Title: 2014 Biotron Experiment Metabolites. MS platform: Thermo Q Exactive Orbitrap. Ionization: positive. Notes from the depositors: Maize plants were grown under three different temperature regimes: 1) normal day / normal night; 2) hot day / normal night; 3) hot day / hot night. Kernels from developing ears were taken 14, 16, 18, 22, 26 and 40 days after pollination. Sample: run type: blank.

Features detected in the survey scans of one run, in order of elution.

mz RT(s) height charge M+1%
158.1259 10 4.6e4 - -
127.1121 11 4.6e5 1 11
109.1018 11 2.2e5 - -
145.0497 11 1.2e5 - -
97.1019 11 8.1e4 - -
159.1018 11 1.4e5 - -
152.0710 11 1.1e5 - -
159.1131 11 6.3e4 - -
100.0335 12 1.3e5 - -
144.0238 12 6.5e4 - -
148.0395 12 6.2e4 - -
131.1070 12 5.9e4 - -
101.5282 12 5.4e4 - -
181.0564 12 7.1e4 - -
129.9794 12 4.3e4 - -
70.0133 13 1.5e5 - -
120.0449 13 1.4e5 - -
139.0392 13 1.3e5 - -
107.0708 13 7.5e4 - -
91.0590 13 6.6e4 - -
155.0342 13 6.6e4 - -
131.0455 13 6.4e4 - -
175.0604 13 6.1e4 - -
145.0611 13 4.5e4 - -
162.0765 13 4.3e4 - -
157.1227 13 4.6e5 - -
129.0550 13 4.2e5 - -
155.1068 13 3.8e5 - -
117.0551 13 3.1e5 - -
131.0707 13 2.7e5 - -
141.0548 13 2.5e5 - -
157.0499 13 2.1e5 - -
176.9720 13 1.9e5 - -
171.1018 13 1.8e5 - -
141.9780 13 1.8e5 - -
148.0188 13 1.8e5 - -
159.0655 13 1.6e5 - -
172.0187 13 1.5e5 - -
174.1126 13 1.3e5 - -
153.1276 13 1.2e5 - -
122.0969 13 1.1e5 - -
105.0453 13 1.0e5 - -
169.1589 13 6.8e4 - -
157.1590 13 6.3e4 - -
187.1329 13 4.9e4 - -
213.1849 13 4.8e4 - -
164.0457 13 4.7e4 - -
112.0874 13 4.5e4 - -
155.1432 14 1.1e5 - -
121.0397 14 1.0e5 - -
130.0948 14 8.7e4 - -
71.0501 14 8.4e4 - -
111.1174 14 6.7e4 - -
216.1597 14 5.3e4 - -
142.0946 14 5.0e4 - -
97.0291 14 3.9e5 - -
104.0348 14 2.2e5 - -
185.1536 14 1.5e5 - -
89.0605 14 7.9e4 - -
160.1333 14 6.1e4 - -
171.0658 14 5.5e4 - -
106.5395 14 5.1e4 - -
129.9793 14 4.1e4 - -
115.0395 14 2.4e5 - -
108.0814 14 1.5e5 - -
94.0062 14 1.3e5 - -
138.9863 14 9.8e4 - -
103.0760 14 6.6e4 - -
116.0531 14 6.1e4 - -
96.0031 14 4.3e4 - -
146.1178 15 6.5e4 - -
137.0964 15 4.9e4 - -
107.0498 15 4.0e4 - -
160.0971 15 1.2e5 - -
123.0809 15 1.2e5 - -
144.1102 15 9.9e4 - -
202.1438 15 7.4e4 - -
120.0853 15 6.9e4 - -
204.1233 15 4.7e4 - -
75.0642 15 2.5e5 - -
171.1382 15 2.4e5 - -
164.0299 15 1.4e5 - -
169.1226 15 1.2e5 - -
83.0864 15 1.1e5 - -
188.1282 15 9.1e4 - -
173.1175 15 7.7e4 - -
169.0460 15 5.0e4 - -
142.9619 15 4.8e4 - -
112.0511 16 3.5e5 - -
217.9595 16 3.9e4 - -
100.0512 16 2.2e5 - -
176.1283 16 4.7e4 - -
74.0778 16 4.2e4 - -
166.0504 16 3.8e4 - -
162.0343 17 5.8e4 - -
162.1127 17 4.4e4 - -
219.0065 17 4.0e4 - -
145.0611 17 4.4e4 - -
171.1495 18 3.2e5 - -
129.0734 18 5.6e4 - -
171.1744 18 5.3e4 - -
174.0875 18 3.9e4 - -
177.1348 18 3.6e4 - -
202.9961 18 6.7e4 - -
165.0882 18 5.1e4 - -
238.0039 18 4.4e4 - -
160.9699 18 4.3e4 - -
141.0298 18 4.0e4 - -
108.5370 18 2.8e5 - -
203.0339 18 1.2e5 - -
121.1017 18 5.0e4 - -
129.9809 18 4.7e4 - -
202.1076 18 4.5e4 - -
147.9901 18 4.2e4 - -
166.0292 19 6.1e4 - -
133.0975 19 5.9e4 - -
141.0773 19 4.4e4 - -
214.9177 19 4.3e4 - -
157.9931 19 2.5e5 - -
117.0219 19 1.2e5 - -
133.0764 19 8.8e4 - -
151.1120 19 4.1e4 - -
113.0239 20 3.4e5 - -
146.0195 20 4.3e4 - -
154.0093 20 4.0e4 - -
120.0772 20 1.4e5 - -
121.0764 20 5.8e4 - -
98.0244 20 5.8e4 - -
92.5237 20 4.7e4 - -
160.9713 20 6.1e4 - -
145.1224 21 9.6e4 - -
173.9850 21 8.0e4 - -
174.1490 21 5.1e4 - -
188.1645 21 4.2e4 - -
166.0868 21 4.2e4 - -
146.0715 21 3.7e4 - -
125.0350 21 1.0e5 - -
136.0758 21 7.5e4 - -
93.0160 21 4.8e4 - -
202.1914 21 4.1e4 - -
172.1334 21 4.0e4 - -
157.0975 21 3.6e4 - -
107.0610 22 5.3e4 - -
147.1131 22 4.0e4 - -
199.2060 22 3.7e4 - -
157.0864 22 2.1e5 - -
171.0083 22 3.8e4 - -
142.9617 22 5.3e4 - -
112.1126 22 4.3e4 - -
139.0981 22 4.2e4 - -
156.0771 22 3.6e4 - -
129.9816 23 6.2e4 - -
145.9539 23 4.8e4 - -
88.5256 23 4.7e4 - -
168.0248 24 1.4e5 - -
143.0452 24 3.7e4 - -
140.0021 24 3.6e4 - -
138.0345 25 5.8e4 - -
129.9810 25 6.3e4 - -
79.5204 25 3.9e4 - -
142.9613 26 4.4e4 - -
136.0760 26 7.4e4 - -
223.9633 26 7.2e4 - -
176.0135 27 1.2e5 - -
127.0869 27 1.0e5 - -
143.9775 27 6.6e4 - -
92.5241 27 4.5e4 - -
195.9685 27 9.1e4 - -
163.9405 27 3.8e4 - -
144.9922 27 4.1e4 - -
128.0813 28 4.0e4 - -
154.9930 29 6.1e4 - -
159.9886 29 5.1e4 - -
88.1129 29 4.9e4 - -
289.9268 29 3.7e4 - -
96.0427 30 1.5e5 - -
140.0299 30 1.3e5 - -
181.9511 30 4.0e4 - -
142.0257 30 7.9e4 - -
88.5256 30 4.6e4 - -
149.0027 30 4.9e4 - -
142.9617 30 4.8e4 - -
165.0882 30 3.9e4 - -
184.0971 31 3.7e4 - -
109.0291 31 3.6e4 - -
92.5237 32 4.7e4 - -
177.9800 32 3.4e5 - -
142.9608 32 4.2e4 - -
221.1538 33 6.7e4 - -
162.9690 33 4.9e4 - -
114.0667 33 6.9e4 - -
147.9920 33 3.9e4 - -
122.0198 34 4.3e5 - -
92.5237 34 4.2e4 - -
154.9934 34 6.4e4 - -
142.9617 34 4.4e4 - -
97.0083 35 8.1e4 - -
200.9724 35 1.8e5 - -
217.9596 35 4.5e4 - -
79.5204 35 4.3e4 - -
